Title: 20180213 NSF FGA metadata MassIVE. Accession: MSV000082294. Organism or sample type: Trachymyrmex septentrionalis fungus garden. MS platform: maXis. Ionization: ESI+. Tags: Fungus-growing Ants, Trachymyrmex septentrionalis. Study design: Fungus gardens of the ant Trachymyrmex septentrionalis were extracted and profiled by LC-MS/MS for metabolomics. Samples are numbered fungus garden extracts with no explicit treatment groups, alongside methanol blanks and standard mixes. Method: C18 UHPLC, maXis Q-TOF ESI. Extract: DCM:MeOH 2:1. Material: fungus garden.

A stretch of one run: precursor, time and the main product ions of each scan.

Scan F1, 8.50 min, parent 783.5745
393.3006:100
413.2685:85
414.2676:22
394.3022:19
391.2803:13
301.1414:12
184.0754:7
282.1754:7
392.2805:6
112.1218:5
395.2951:5
391.3244:5
411.0997:5
207.1310:5
187.0280:4
281.1760:4
357.2418:4
261.2045:4

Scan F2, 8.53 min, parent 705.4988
579.3588:100
705.5010:65
327.0743:55
453.2223:26
364.3529:24
454.2188:22
365.3607:18
580.3706:17
312.3220:15
251.0437:13
149.0168:12
149.1310:11
184.0777:11
338.3423:11
368.2684:8
337.1122:7
395.3441:7
328.0750:7

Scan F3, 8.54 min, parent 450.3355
450.3350:100
368.2553:25
369.2607:8
191.1386:3
218.1538:3
370.2697:1
368.3321:1
352.2140:1
353.2475:1
368.1930:1
381.3331:1
440.8081:1
151.1448:1
265.1493:1
159.0897:1
207.0783:1
182.0927:1
117.0686:1

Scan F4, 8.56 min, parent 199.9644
166.9816:100
165.9734:26
199.9668:24
114.9464:15
166.0074:15
167.9841:13
168.9773:12
198.1279:10
139.9736:9
140.1082:8
97.9402:7
168.0789:4
167.9478:4

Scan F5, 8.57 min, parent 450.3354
450.3351:100
368.2641:18
369.2612:9
167.9891:4
262.1476:3
370.2567:3
432.2389:3
137.0959:3
167.1562:3
164.0234:3
119.0924:3
95.0824:3
368.2173:2
123.0721:2
394.2767:2
396.2635:2
136.1106:2
218.1565:2

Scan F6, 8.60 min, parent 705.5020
705.5005:100
579.3638:88
453.2232:73
580.3615:64
327.0789:43
328.0826:26
454.2259:24
251.0468:14
327.1127:14
581.3668:13
352.3551:11
377.1771:11
123.1160:11
124.0892:10
254.1006:10
409.3632:9
199.9669:9
181.0819:9

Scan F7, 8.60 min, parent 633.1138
466.1324:100
467.1408:25
362.0705:22
363.0671:17
103.0545:14
468.1308:14
173.1258:14
271.0045:14
270.0081:13
251.0486:13
466.0898:12
417.1236:11
572.4194:11
223.1400:11
267.1446:11
469.1277:11
505.2793:11
631.5352:11

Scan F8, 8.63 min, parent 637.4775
381.2691:100
223.1403:93
423.2783:86
269.1455:79
311.1562:50
577.4497:46
307.1986:44
353.2058:44
251.1361:42
363.2630:41
553.4194:37
465.3296:34
441.2927:33
493.3978:31
424.2796:26
395.2944:22
637.4695:21
265.1497:21

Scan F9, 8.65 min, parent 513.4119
513.4125:100
279.1734:14
349.2496:12
356.1087:9
293.1935:6
189.1224:5
235.1106:4
124.0888:4
472.3767:4
402.1013:4
448.1410:4
240.2684:3
291.1776:3
169.0835:3
262.1257:3
204.9254:3
278.1598:3
458.1501:3

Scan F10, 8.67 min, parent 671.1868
504.2010:100
505.2079:23
506.2053:11
191.1411:8
175.1102:8
330.0985:5
356.1155:4
448.1404:4
507.2067:3
314.0637:3
281.1523:2
176.1140:2

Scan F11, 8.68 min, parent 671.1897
504.2033:100
505.2070:32
506.2043:14
191.1423:11
175.1103:8
330.0945:7
356.1115:6
314.0637:5
448.1395:5
507.2127:3
281.1529:3

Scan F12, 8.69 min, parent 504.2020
251.0437:100
191.1385:45
504.2050:44
457.2820:30
252.0450:20
390.2150:18
175.1219:18
370.3582:16
225.0861:15
192.1451:14
502.4299:13
96.0872:13
133.1018:13
502.3498:12
159.0688:12
135.0797:12
380.2160:12
458.4115:11

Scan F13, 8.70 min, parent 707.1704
707.1665:100
579.3602:58
705.4962:36
580.3646:33
453.2156:26
327.0753:26
357.0639:12
454.2190:10
355.0676:9
581.3678:9
356.0716:8
223.0624:7
281.0485:7
201.9631:7
225.0533:6
328.0729:6
299.0654:6
361.0319:5

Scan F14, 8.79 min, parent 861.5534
527.2975:100
471.2356:100
415.1724:91
528.2993:28
472.2413:27
563.2288:22
163.1115:21
416.1760:20
732.4222:15
731.4234:15
619.2908:15
675.3558:12
581.2370:11
861.5564:10
620.2972:10
149.0603:10
219.1737:9
564.2421:9

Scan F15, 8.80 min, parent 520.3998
250.1415:100
520.3940:29
296.1440:18
191.1067:18
278.1389:14
190.1202:13
232.1344:12
149.0930:10
167.9918:9
209.1186:8
192.1080:7
297.1515:7
408.2644:7
251.1407:7
208.1400:6
163.1141:6
250.1009:6
409.2780:5

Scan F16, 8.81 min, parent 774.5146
774.5129:100
366.3711:42
714.4991:31
334.1624:20
602.3633:18
288.1574:15
772.4998:12
654.4702:11
407.3350:10
716.4904:10
621.4167:9
715.4898:9
408.3470:8
242.1506:7
367.3797:6
409.3580:6
603.3588:6
389.2503:6

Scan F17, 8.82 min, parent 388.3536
386.2517:100
388.3513:79
304.1682:52
305.1764:37
307.2403:13
220.1749:11
169.9779:10
135.1157:9
371.3693:8
283.1578:8
308.2867:6
255.1577:5
313.1635:5
386.2018:5
305.1486:4
163.1418:4
318.2322:4
291.1792:4

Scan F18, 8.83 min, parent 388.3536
304.1685:100
386.2505:46
388.3559:35
149.0199:31
305.1782:28
306.1732:24
182.1538:13
375.2676:13
170.9710:12
172.0028:12
241.1018:12
167.9947:12
203.9536:10
267.1689:10
273.2614:10
151.1368:9
236.9423:8
168.9879:5

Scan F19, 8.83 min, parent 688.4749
688.4749:100
628.4617:20
308.1479:11
686.4559:11
516.3338:10
576.3489:8
629.4559:8
290.1371:4
262.1457:4
244.1359:4
517.3307:3
251.0908:3
578.3784:3
573.3914:3
305.1707:2
366.3662:2
263.1429:2
288.1263:2

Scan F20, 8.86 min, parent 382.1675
199.9649:100
166.9847:29
165.9760:25
200.9656:11
201.9620:7
167.9901:2

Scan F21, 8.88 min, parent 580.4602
264.1204:100
220.0939:40
190.1188:36
218.1150:26
192.1364:23
262.1071:19
236.1263:18
163.1101:15
265.1252:14
150.0875:12
237.1279:8
193.1384:8
216.1009:7
246.1074:6
162.1214:5
107.0443:5
282.1335:5
512.4755:5

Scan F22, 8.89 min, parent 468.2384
189.1260:100
412.1798:31
413.1785:10
175.0136:6
190.1274:6
161.1008:6
161.1321:6
147.0748:5
356.1042:5
410.2529:4
228.1729:4
310.3218:4
172.1269:4
176.1165:4
311.2906:4
155.0825:4
357.1129:4
300.0578:4

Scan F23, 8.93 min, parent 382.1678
199.9645:100
166.9830:21
165.9766:16
200.9656:9
340.3572:8
201.9619:7
284.2942:3
167.9840:2

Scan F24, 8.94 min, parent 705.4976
579.3564:100
705.4979:72
366.3690:66
453.2177:63
327.0739:49
340.3499:28
580.3529:25
703.4968:20
702.4877:16
367.3745:15
454.2348:14
563.4986:14
244.1308:11
537.1662:11
111.1155:11
504.2041:10
336.1354:10
338.3421:10

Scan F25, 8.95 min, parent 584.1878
417.1994:100
163.0302:63
418.2003:35
558.0061:25
419.1991:17
245.1088:14
282.1867:12
335.1237:10
185.1054:10
164.0318:8
155.0834:6
325.3246:5
303.1445:5
246.1123:5
221.0446:5
126.0837:5
285.9875:5
167.9953:4

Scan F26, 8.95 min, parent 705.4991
579.3530:100
705.4965:93
453.2140:79
327.0724:58
580.3587:45
366.3768:37
244.1312:31
454.2130:27
340.3524:27
581.3673:26
338.3354:19
339.3357:17
646.4611:15
179.0757:14
580.2996:14
336.1755:13
576.9255:13
217.1180:12

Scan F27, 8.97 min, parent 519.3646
350.2801:100
517.3932:58
407.2430:56
419.2164:52
251.0400:44
179.9995:38
351.2806:34
161.0685:34
207.1672:32
337.3424:31
364.1764:29
295.1096:29
235.0565:28
253.2024:28
354.1505:28
135.0099:27
336.2655:27
517.3473:27

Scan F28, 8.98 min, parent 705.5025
705.5004:100
579.3586:85
453.2200:76
327.0745:52
454.2232:39
580.3577:30
366.3678:21
581.3546:19
333.1416:15
702.5077:14
455.2221:14
647.4840:13
400.2169:13
207.0905:12
271.1217:12
290.1410:12
274.1384:12
253.1281:12

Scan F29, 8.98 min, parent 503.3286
251.0440:100
377.1906:21
217.2045:16
252.0532:16
167.9987:15
501.3795:13
173.1326:13
277.2164:12
501.2129:12
169.0408:11
394.2341:11
446.2893:11
201.1650:11
501.3412:11
205.0970:10
105.0682:10
109.0971:10
455.4047:9

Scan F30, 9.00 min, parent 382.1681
199.9650:100
165.9764:33
298.3105:30
166.9849:17
299.3129:11
201.9610:8
380.3913:6
200.9683:5
284.2953:4
167.9854:4
168.9786:2

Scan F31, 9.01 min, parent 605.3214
170.9688:100
181.0426:81
182.0480:18
213.0115:17
603.4294:15
130.9363:13
396.1252:13
128.9216:12
391.2585:11
602.4270:11
111.1156:10
340.0797:10
172.9653:10
271.1979:9
128.9397:9
179.1050:9
251.1368:9
129.9201:9

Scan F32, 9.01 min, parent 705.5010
579.3633:100
705.5010:68
453.2166:52
327.0815:44
454.2199:34
316.1171:31
702.5149:25
170.9668:21
446.2686:17
318.1318:15
339.3304:14
594.3924:13
703.5443:12
581.3550:12
445.2673:11
98.1053:11
580.3477:11
242.1093:11

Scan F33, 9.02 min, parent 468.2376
356.1073:100
245.1925:71
189.1243:39
175.0146:26
167.9888:23
357.1153:20
300.0540:18
191.1403:17
135.1216:17
243.1747:17
135.0746:16
263.8400:16
357.0745:16
317.0751:15
176.0540:15
175.0605:15
411.8038:14
241.0752:14

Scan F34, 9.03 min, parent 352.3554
352.3550:100
167.9909:61
130.1538:17
168.9919:10
169.9894:7
270.2773:6
298.3086:5
242.2425:4
350.1853:4
142.1217:4
97.0646:3
184.0997:3
184.1698:3
196.1632:3
298.2812:3
135.0075:2
239.0279:2
284.3010:2

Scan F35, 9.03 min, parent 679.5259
391.2592:100
279.1329:32
410.2808:14
353.2042:14
409.2671:12
392.2591:12
521.3987:12
483.3377:11
595.4694:9
393.2675:8
465.3277:8
522.3969:7
107.1345:7
458.1122:6
466.3158:6
233.1336:6
363.2673:5
454.2722:5

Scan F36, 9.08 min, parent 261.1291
261.1305:100
185.8708:11

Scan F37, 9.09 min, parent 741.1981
281.0497:100
299.0608:92
149.0427:70
341.0145:55
359.0255:54
225.0391:42
355.0703:35
300.0601:34
147.0649:30
167.0550:26
239.0953:24
416.0313:23
503.1049:22
603.5236:22
285.0189:21
429.0941:21
326.9640:20
284.0443:20

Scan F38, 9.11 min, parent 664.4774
664.4677:100
552.3521:69
380.2119:49
440.2242:31
492.3260:30
187.1485:21
334.1968:20
306.1328:20
449.3391:17
290.2041:16
351.2688:16
303.1146:16
131.0721:15
279.1378:15
493.2944:15
563.5078:15
302.2098:15
262.1433:14

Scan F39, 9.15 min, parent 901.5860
901.5861:100
631.3339:6
645.3440:5
407.1905:4
406.1772:3
842.5551:3
673.3781:3
406.2258:3
660.3669:3
899.6063:2
342.1651:2
145.0467:2
378.1927:2
519.2557:2
293.1328:2
632.3456:2
788.3752:2
324.1561:2

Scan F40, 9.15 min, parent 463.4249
256.2604:100
338.3388:41
257.2636:20
339.3419:10
170.9868:2
171.1389:2
189.1100:2
340.3426:2
256.2221:2

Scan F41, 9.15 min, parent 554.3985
554.4051:100
191.1432:90
472.3155:24
313.2768:20
285.2416:17
192.1451:12
473.3296:12
299.2657:11
295.2247:9
341.3120:9
314.2760:8
97.0958:7
243.1719:7
420.2054:7
238.2566:7
299.3151:7
155.1183:6
244.2234:6

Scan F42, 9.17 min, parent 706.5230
706.5197:100
579.3510:62
594.3932:51
595.4006:26
482.2835:25
453.2206:25
438.2849:19
306.1281:18
439.2854:15
464.2660:12
436.2734:11
454.2243:10
352.1290:10
370.1442:9
177.0849:9
280.1518:9
326.1558:9
465.2774:9

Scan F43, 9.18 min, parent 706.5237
706.5166:100
594.3928:34
482.2702:31
579.3647:23
327.0741:19
595.4146:17
288.1163:15
483.2715:12
580.3570:11
306.1349:10
704.4838:10
703.5041:9
278.1317:9
464.2635:9
460.1981:8
454.2122:8
438.2817:8
453.2137:7

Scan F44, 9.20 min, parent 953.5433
563.2286:100
675.3622:75
619.2993:73
731.4251:66
415.1813:37
564.2366:36
620.2986:32
676.3577:29
205.1216:26
711.2849:20
732.4240:14
564.3002:13
164.1133:12
677.3746:11
767.3510:11
163.1129:11
337.1110:9
403.1658:9

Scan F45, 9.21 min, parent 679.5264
335.1913:100
465.3311:69
391.2545:60
679.5308:49
466.3370:39
353.2015:37
409.2617:30
595.4598:29
483.3479:29
233.1285:27
279.1324:26
336.1935:23
392.2654:21
676.4203:20
259.2336:20
522.3967:20
521.3862:20
371.2130:18

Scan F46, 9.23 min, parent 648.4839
286.1447:100
304.1519:72
177.0865:66
378.2259:63
322.1626:54
406.2136:49
190.1188:43
490.3534:43
648.4782:37
245.1158:36
193.1186:26
379.2314:25
276.1593:24
226.1234:22
287.1447:20
305.1494:20
240.1358:19
258.1369:18

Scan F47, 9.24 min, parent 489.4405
364.3606:100
284.2938:86
420.4232:65
182.1890:24
365.3568:22
252.2292:17
285.2985:17
421.4283:16
282.2785:13
111.1133:10
422.4328:9
105.0668:8
143.0878:8
167.9856:8
170.1526:7
95.0861:7
151.1431:7
149.1293:6

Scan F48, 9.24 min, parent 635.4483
635.4446:100
501.2539:42
633.4300:42
521.3116:22
502.2611:14
523.3157:14
524.3118:9
409.1787:9
522.3139:8
173.1334:7
411.1960:5
174.1370:5
340.2312:5
412.2066:4
185.1162:4
592.4673:4
119.0347:4
410.1963:4

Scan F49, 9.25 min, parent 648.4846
286.1419:100
378.2232:68
304.1499:57
190.1201:46
648.4817:40
406.2210:38
379.2259:21
245.1131:20
490.3485:18
276.1586:17
434.2856:17
177.0848:17
322.1602:16
305.1502:16
360.2098:15
176.1041:15
342.1980:11
462.2781:10

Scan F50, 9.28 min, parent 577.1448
410.1612:100
187.1120:71
243.1744:35
411.1660:29
577.1496:20
354.0998:17
215.1814:12
412.1627:11
261.1332:10
201.1647:10
382.1631:8
173.1324:7
188.1147:7
165.9802:6
244.1808:5
229.1590:5
167.9919:5
203.1459:3

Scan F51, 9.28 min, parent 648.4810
286.1443:100
304.1511:83
190.1188:65
646.2578:61
245.1162:55
322.1643:46
434.2868:36
350.1597:32
378.2275:31
360.2164:26
406.2111:25
535.3267:25
490.3559:22
193.0505:22
287.1464:21
462.3071:21
323.1695:19
276.1576:19

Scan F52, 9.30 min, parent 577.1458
410.1585:100
187.1115:54
411.1615:28
243.1730:27
577.1417:19
354.0983:18
165.9765:14
201.1647:13
261.1244:11
382.1633:11
215.1772:10
412.1616:8
188.1156:7
173.0934:6
244.1779:6
410.0896:5
167.9961:5
187.1463:5

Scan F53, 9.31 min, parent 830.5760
830.5733:100
828.5608:19
334.1655:12
770.5477:9
658.4234:7
332.1624:6
718.4405:6
768.5229:6
771.5551:5
828.4931:3
157.0999:3
719.4454:3
464.2905:3
415.2108:3
496.8790:3
772.5734:3
496.2812:3
575.3647:3

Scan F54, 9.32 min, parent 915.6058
915.6014:100
645.3421:12
673.3641:3
552.4990:3
856.5974:3
378.1873:2
646.3515:2
327.2881:2
299.2494:2
379.1883:1
911.6269:1
854.5814:1
360.1899:1
236.1678:1
361.1772:1
396.2065:1
674.4065:1
753.5499:1

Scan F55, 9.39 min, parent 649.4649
649.4636:100
647.4520:34
213.0741:25
537.3335:19
294.1298:14
535.3231:9
286.1418:8
477.3293:7
304.1521:6
406.2155:6
462.2870:6
245.1210:6
229.0718:4
195.0581:4
168.9987:4
276.1206:4
425.2073:3
222.1574:3

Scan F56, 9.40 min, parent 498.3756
207.1161:100
137.0404:77
129.0685:27
138.0408:16
130.0714:15
105.0700:11
163.0560:11
171.0093:10
205.0916:9
240.2344:8
496.4792:8
104.0565:8
128.0661:8
391.3170:7
449.3579:7
121.0659:7
145.0583:7
186.0504:7

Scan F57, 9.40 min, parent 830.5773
830.5706:100
770.5480:18
334.1560:17
771.5521:17
306.1732:11
658.4261:8
828.5464:8
718.4434:7
768.5308:6
335.1643:6
316.1440:5
260.1656:4
562.3909:4
120.0516:4
125.0538:4
131.0868:4
242.1692:4
200.1432:4

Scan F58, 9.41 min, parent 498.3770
137.0413:100
207.1138:100
129.0656:55
208.1175:31
105.0300:26
121.0138:13
137.0916:12
477.3586:12
163.0576:12
241.1027:11
109.0983:11
273.1603:10
496.4802:10
237.2273:9
119.9962:8
238.1231:8
175.0086:8
242.1082:7

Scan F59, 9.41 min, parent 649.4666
649.4637:100
647.4457:47
213.0742:44
589.4486:18
537.3381:15
477.3207:14
535.3259:14
195.0688:11
536.3319:7
590.4577:6
423.1951:6
149.0599:6
294.1295:6
425.2074:4
167.0682:3
185.0768:3
365.1921:3
196.0624:3

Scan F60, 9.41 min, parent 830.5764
830.5811:100
334.1631:12
770.5605:11
771.5639:8
316.1467:7
828.5466:7
288.1659:7
260.1592:5
658.4340:5
109.0899:5
415.2269:4
335.1717:4
157.0448:4
828.6124:4
827.5953:4
538.3713:4
692.5272:4
417.2408:4
